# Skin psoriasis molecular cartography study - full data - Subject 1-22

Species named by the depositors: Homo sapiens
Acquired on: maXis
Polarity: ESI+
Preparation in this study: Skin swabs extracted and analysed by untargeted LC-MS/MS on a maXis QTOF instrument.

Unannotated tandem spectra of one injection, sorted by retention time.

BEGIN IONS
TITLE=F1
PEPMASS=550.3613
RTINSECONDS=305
373.2260 999
515.3210 959
227.1268 650
547.3670 596
548.3696 469
369.2333 463
387.2439 433
533.3488 384
548.2895 355
231.1232 305
497.3153 298
534.3365 292
345.2258 281
357.2273 270
516.3274 264
245.1430 254
307.1549 220
335.1839 205
333.1709 203
409.1273 201
229.1450 196
189.1214 188
171.0986 185
153.0957 182
275.2070 182
252.1239 179
259.1686 179
173.0977 174
END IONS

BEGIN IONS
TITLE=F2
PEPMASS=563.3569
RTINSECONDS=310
543.3153 999
227.1281 726
373.2216 688
563.3517 670
355.2102 535
525.3054 524
387.2390 495
401.2166 494
561.3366 437
189.1122 419
213.1128 410
369.2278 368
125.0959 335
245.1383 333
544.3203 292
415.2343 235
526.3062 211
175.0961 177
171.1035 158
388.2423 156
383.2094 140
157.0868 126
231.1225 118
356.2121 118
228.1320 114
111.0822 104
374.2239 104
402.2218 97
END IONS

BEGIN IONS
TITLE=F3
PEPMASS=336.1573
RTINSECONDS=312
336.1535 999
334.2967 971
136.0522 969
124.1122 440
316.2831 209
138.0498 164
242.1386 162
248.0968 162
299.2032 153
334.2124 147
327.1379 138
152.0849 131
192.0991 131
177.1282 125
165.0902 112
173.1192 106
209.0684 106
195.1404 105
300.2841 104
250.0961 103
280.2195 100
298.2712 100
215.0615 98
203.1077 97
209.1515 97
283.0948 97
145.1002 96
210.1568 95
END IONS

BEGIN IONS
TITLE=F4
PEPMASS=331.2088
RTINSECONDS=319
331.2093 999
149.0597 687
294.2793 578
264.2701 181
295.2847 103
95.0872 99
312.2896 96
329.1939 87
276.2737 87
297.2441 81
295.2299 70
274.2479 61
313.2402 56
189.1138 47
315.1231 46
316.1250 46
211.2045 42
315.2080 41
313.2890 40
311.2202 40
113.0948 37
275.2569 36
294.3415 36
139.0716 35
93.0714 34
265.2750 32
313.1856 31
322.1620 31
END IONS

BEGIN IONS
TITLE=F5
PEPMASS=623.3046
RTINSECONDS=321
623.3041 999
437.2144 86
621.3892 81
435.1955 78
209.0774 39
621.2867 37
436.2044 26
438.2133 23
211.0958 19
241.1518 18
585.3206 18
189.1139 15
381.1969 12
605.4113 12
337.1075 12
540.0042 12
585.3745 12
227.1288 11
421.2105 11
607.3387 11
415.2273 11
228.1279 11
191.1058 10
602.3578 10
569.3758 10
355.1178 9
608.3293 9
620.3779 9
END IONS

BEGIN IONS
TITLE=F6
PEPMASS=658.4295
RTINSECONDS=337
344.3159 999
308.2940 475
469.2406 362
227.1283 271
415.2321 261
345.3186 194
326.3062 157
397.2269 153
639.3391 128
189.1124 113
470.2453 108
451.2321 99
621.3339 95
125.0964 90
278.2859 83
228.1302 72
171.1004 71
149.0612 70
309.2962 69
339.1089 61
622.3290 58
640.3506 57
306.2816 54
337.1063 48
340.1138 47
471.2474 41
END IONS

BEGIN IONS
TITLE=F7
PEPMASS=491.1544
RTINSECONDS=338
334.0966 999
335.0997 228
149.0611 198
105.0345 197
475.1054 149
489.2788 133
371.0846 100
337.1021 72
476.1089 68
333.1527 63
389.0906 63
160.9938 46
263.0740 46
285.0656 45
305.1682 42
179.0048 41
END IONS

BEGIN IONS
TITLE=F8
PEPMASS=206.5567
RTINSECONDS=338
105.0344 999
187.1059 176
109.1034 109
195.0466 109
204.0558 103
200.9835 95
END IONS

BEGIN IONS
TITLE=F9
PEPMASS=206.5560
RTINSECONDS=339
105.0327 999
195.0503 233
160.9876 152
189.1512 118
101.0581 112
106.0416 112
160.0728 108
133.1016 104
181.0026 99
197.0107 99
149.0928 95
129.0901 92
160.0392 81
162.0980 75
161.0991 70
190.1503 49
END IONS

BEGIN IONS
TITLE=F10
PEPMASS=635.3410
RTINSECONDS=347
635.3383 999
633.3682 222
337.1036 122
249.1123 105
633.4178 81
227.1274 65
409.2207 62
447.2375 62
143.1060 48
429.2437 42
163.1113 40
191.1061 38
338.1018 36
217.1443 35
141.0901 33
319.2226 32
619.3683 31
367.2556 30
632.3853 30
211.1462 29
324.2501 29
351.2153 29
537.3346 29
415.2345 27
561.3517 27
475.2300 27
381.2141 26
245.0804 26
END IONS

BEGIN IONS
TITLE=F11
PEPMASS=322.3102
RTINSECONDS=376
322.3099 999
320.2303 114
304.2296 83
206.1551 68
203.1187 62
179.1044 58
305.2110 58
209.0456 55
305.2461 54
175.1558 53
189.1201 49
143.1185 49
267.2881 48
277.1343 48
195.1282 46
149.1359 45
245.1313 42
271.1718 39
253.1789 38
177.1647 37
263.2310 37
239.1801 36
260.1249 32
223.1293 31
305.1222 30
136.0844 27
END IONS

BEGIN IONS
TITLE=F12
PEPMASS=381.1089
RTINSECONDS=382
322.3070 999
379.2480 565
365.1349 246
379.1995 188
379.3006 165
347.2937 163
137.0976 156
173.1340 144
115.0700 131
205.1515 131
377.9007 129
173.1520 122
185.1196 122
174.1382 121
209.1252 119
144.1081 117
365.3134 115
147.1177 114
269.2082 114
339.1491 111
157.1200 108
199.0931 103
185.1633 100
171.1118 97
227.1411 97
355.2067 92
361.2148 89
207.1335 87
END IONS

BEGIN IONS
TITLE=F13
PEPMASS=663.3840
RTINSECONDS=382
365.1354 999
366.1379 317
367.1424 47
END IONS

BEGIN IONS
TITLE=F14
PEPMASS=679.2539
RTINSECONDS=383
365.1357 999
337.1059 292
366.1390 243
338.1057 62
677.3903 50
END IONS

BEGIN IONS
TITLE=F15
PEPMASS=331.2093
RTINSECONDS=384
331.2097 999
149.0605 573
312.3245 129
105.0328 97
329.1975 58
295.2337 53
277.2140 48
313.3251 45
329.3231 45
106.0481 39
237.1591 33
150.0616 32
270.2772 31
286.2230 31
281.1065 30
251.2280 29
169.0900 28
249.1782 27
213.0896 27
127.0724 26
272.1755 26
278.2068 26
297.2195 24
259.2340 24
END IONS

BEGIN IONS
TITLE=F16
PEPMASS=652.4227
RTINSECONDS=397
184.0731 999
652.4132 538
337.1042 283
609.3605 198
649.4172 193
399.2359 170
650.4169 165
637.4084 123
189.1134 116
541.3400 115
353.2371 102
650.3597 100
449.2578 96
542.3521 96
227.1313 84
207.1373 84
229.1471 71
153.0944 70
185.0795 69
365.2252 69
354.1735 67
465.3315 67
369.2358 64
361.1920 64
649.3629 64
523.3318 62
159.1199 61
596.4310 60
END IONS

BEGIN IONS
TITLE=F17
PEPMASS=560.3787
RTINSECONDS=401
560.3796 999
227.1306 568
541.3317 416
482.4041 350
133.0852 285
245.1383 236
543.3549 197
397.2235 197
557.3492 195
507.3671 193
465.3849 182
415.2283 175
247.2045 152
189.1103 150
542.3387 149
558.3221 135
372.2449 130
371.2434 127
246.1423 125
147.0795 122
149.0612 105
175.0924 105
331.2437 103
163.0990 102
235.1163 102
558.4407 99
165.0973 98
125.0956 93
END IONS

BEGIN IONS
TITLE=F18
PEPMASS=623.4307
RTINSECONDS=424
620.4436 999
623.4304 537
621.4416 352
605.4166 122
621.3447 75
606.4216 55
435.3304 45
END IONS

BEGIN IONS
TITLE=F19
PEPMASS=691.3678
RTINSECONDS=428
691.3668 999
571.4182 117
572.4220 43
689.4277 29
590.4348 25
591.4355 23
184.0738 16
245.1393 15
337.1052 14
589.4266 14
611.4033 11
175.1318 11
239.0861 10
341.3055 9
117.0930 9
391.2824 8
125.0948 8
265.1032 8
688.4475 8
675.4490 7
195.0636 7
189.1115 7
197.1351 7
655.4370 7
239.1475 7
439.3118 7
511.4086 7
377.2274 7
END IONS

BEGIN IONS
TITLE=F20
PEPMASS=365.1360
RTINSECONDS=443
365.1382 999
347.3119 186
157.1219 130
349.2624 115
363.2502 105
348.3464 92
107.0813 68
135.1410 62
145.1039 62
247.2025 61
252.2614 59
305.1840 58
349.3228 58
177.0123 58
274.1962 56
321.2755 54
119.0840 50
249.1028 50
167.1141 49
219.0187 49
101.0897 46
233.1702 46
221.1572 44
305.2239 44
133.1057 42
123.0421 40
203.0902 39
81.0820 37
END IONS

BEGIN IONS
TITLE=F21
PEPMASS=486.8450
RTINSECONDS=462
157.1264 999
419.2236 898
177.1131 758
89.0586 699
99.0804 672
125.0570 654
451.3372 625
478.3269 621
299.2958 616
469.3530 577
485.2669 559
217.1411 526
331.2457 455
115.0791 449
158.9638 443
479.3351 405
453.3494 399
283.1770 393
481.2687 390
333.1832 386
486.8513 386
158.1268 366
217.1914 357
475.8527 357
471.3432 354
166.0876 348
311.2554 345
469.5516 339
END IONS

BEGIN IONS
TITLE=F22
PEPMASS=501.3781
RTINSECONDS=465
501.3734 999
499.3741 241
499.2738 158
481.3568 135
245.1321 79
325.2707 62
482.3914 60
95.0460 53
97.1043 52
119.0875 50
143.0751 45
93.0753 45
469.3591 44
434.7600 42
263.0811 41
485.3732 38
152.1065 37
133.0906 37
109.1047 37
181.0816 37
483.3635 37
191.1073 36
155.1819 35
199.1448 35
96.0897 33
87.0454 32
235.1626 32
484.3325 31
END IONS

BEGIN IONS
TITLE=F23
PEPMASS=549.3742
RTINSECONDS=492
549.3745 999
547.3591 184
546.3727 43
235.0938 32
115.0737 23
228.1284 22
133.1012 22
447.3027 20
177.1116 19
227.1262 19
537.5029 17
264.1822 15
497.3816 15
347.2097 15
249.1473 14
320.7327 14
197.0769 14
415.8933 14
215.1269 14
338.1036 14
282.2792 13
167.1037 13
257.1361 13
532.3752 13
342.2883 13
511.3910 13
546.3331 13
229.1349 13
END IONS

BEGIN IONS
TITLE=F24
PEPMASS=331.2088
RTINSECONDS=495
331.2086 999
149.0623 247
329.1945 53
150.0655 34
329.1576 33
97.1035 29
247.2440 29
209.1225 28
329.2281 24
135.1198 22
165.1336 21
95.0154 21
265.1056 20
121.0693 19
175.1111 18
312.2809 18
214.9818 17
131.0896 16
147.0901 16
183.1061 16
96.0161 15
111.0631 15
105.0319 15
181.1235 15
157.0975 15
129.0900 14
139.8604 14
227.1252 14
END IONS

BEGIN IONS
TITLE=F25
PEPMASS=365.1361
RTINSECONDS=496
365.1339 999
349.2531 106
99.0826 67
363.2183 67
226.9494 54
105.0695 50
145.0998 50
147.1185 50
107.0871 48
150.0388 44
175.1334 44
345.2421 42
157.1184 41
331.3430 41
111.0475 40
179.0716 39
233.2168 38
97.1051 35
243.1180 35
95.0870 35
213.1602 35
363.1529 34
243.0949 33
111.0795 32
187.1487 32
213.0949 32
363.1840 32
245.2185 31
END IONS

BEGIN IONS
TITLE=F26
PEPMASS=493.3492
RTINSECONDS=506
493.3477 999
491.3676 146
490.3602 60
85.0642 54
101.0597 54
159.1153 41
477.4404 35
191.1062 34
239.1120 33
117.0904 29
183.2121 29
282.9795 27
432.3887 27
283.1536 26
459.3868 26
183.1040 25
253.1911 25
81.0700 25
356.3153 25
371.2308 24
223.0974 24
107.0887 23
195.1399 23
207.1499 23
491.2768 23
87.0470 22
409.3165 22
479.4364 22
END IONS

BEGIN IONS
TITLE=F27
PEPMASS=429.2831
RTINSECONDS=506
429.2819 999
427.3543 298
387.2296 93
219.1415 70
115.0733 63
216.1288 53
427.2555 53
230.1749 53
411.3545 51
189.2198 50
179.1401 50
153.0903 47
237.2200 47
131.0890 41
107.0867 40
287.2106 40
409.3537 40
123.1138 39
427.2235 37
298.2792 37
203.1741 36
214.1396 35
225.1876 35
157.1033 33
113.0579 33
335.0926 32
394.3385 31
233.0057 31
END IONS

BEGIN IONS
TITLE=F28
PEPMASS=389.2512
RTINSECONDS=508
389.2508 999
387.2459 222
387.2854 95
327.2266 38
127.0786 37
284.2655 31
117.0675 31
121.1007 29
361.3388 28
387.1920 27
223.0924 26
183.1417 25
371.2254 25
250.1864 24
175.1057 23
111.0833 21
291.1463 21
255.1235 19
239.0807 16
311.1809 16
243.2057 16
190.1212 16
281.2481 15
140.1187 14
351.2852 13
299.1876 11
END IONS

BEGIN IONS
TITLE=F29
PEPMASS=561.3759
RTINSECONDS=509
561.3778 999
559.3977 186
263.1607 137
559.5190 135
95.0830 48
558.4123 45
196.1363 44
305.1311 43
175.1318 40
117.0886 33
319.2259 32
559.3528 32
353.3090 31
303.1481 31
477.3587 31
174.0885 31
101.0989 30
313.2716 30
161.0827 28
267.1505 28
115.0758 27
153.0856 27
167.1064 27
292.3053 27
195.1434 26
249.1098 26
315.2679 26
97.0646 26
END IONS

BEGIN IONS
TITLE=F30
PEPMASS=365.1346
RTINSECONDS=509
365.1351 999
349.2609 148
157.1238 104
115.0771 60
109.0685 55
133.0864 46
248.9887 46
363.2180 43
350.2635 42
177.0063 40
166.0922 37
349.3026 36
149.1313 35
117.1000 34
347.2506 34
255.1223 34
347.3161 31
320.8544 27
307.1584 26
345.1559 24
269.2249 19
121.0621 18
END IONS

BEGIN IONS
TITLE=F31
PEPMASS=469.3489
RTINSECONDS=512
469.3507 999
467.3738 272
197.1179 170
179.1022 105
161.1346 90
119.0882 66
137.0993 61
179.1232 53
329.2641 53
408.3607 51
187.1495 50
297.2314 48
211.1339 48
229.1927 48
255.1370 48
234.1278 46
203.1447 45
381.3187 44
135.1111 43
120.0901 41
395.2669 41
129.0555 41
437.0592 41
127.0801 39
113.0583 39
270.8064 38
105.0723 37
193.1240 37
END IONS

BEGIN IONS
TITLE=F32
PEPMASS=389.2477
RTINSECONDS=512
389.2512 999
387.2414 166
387.2889 69
387.3165 56
257.1902 45
387.1644 40
311.7664 37
319.1888 37
326.3291 36
370.2723 35
370.3271 34
209.1567 33
311.2897 32
177.1093 32
311.1497 30
333.2977 29
356.0807 29
220.1310 29
371.2125 29
371.3060 28
82.9444 27
172.1702 25
103.0113 24
215.1282 20
306.0998 13
END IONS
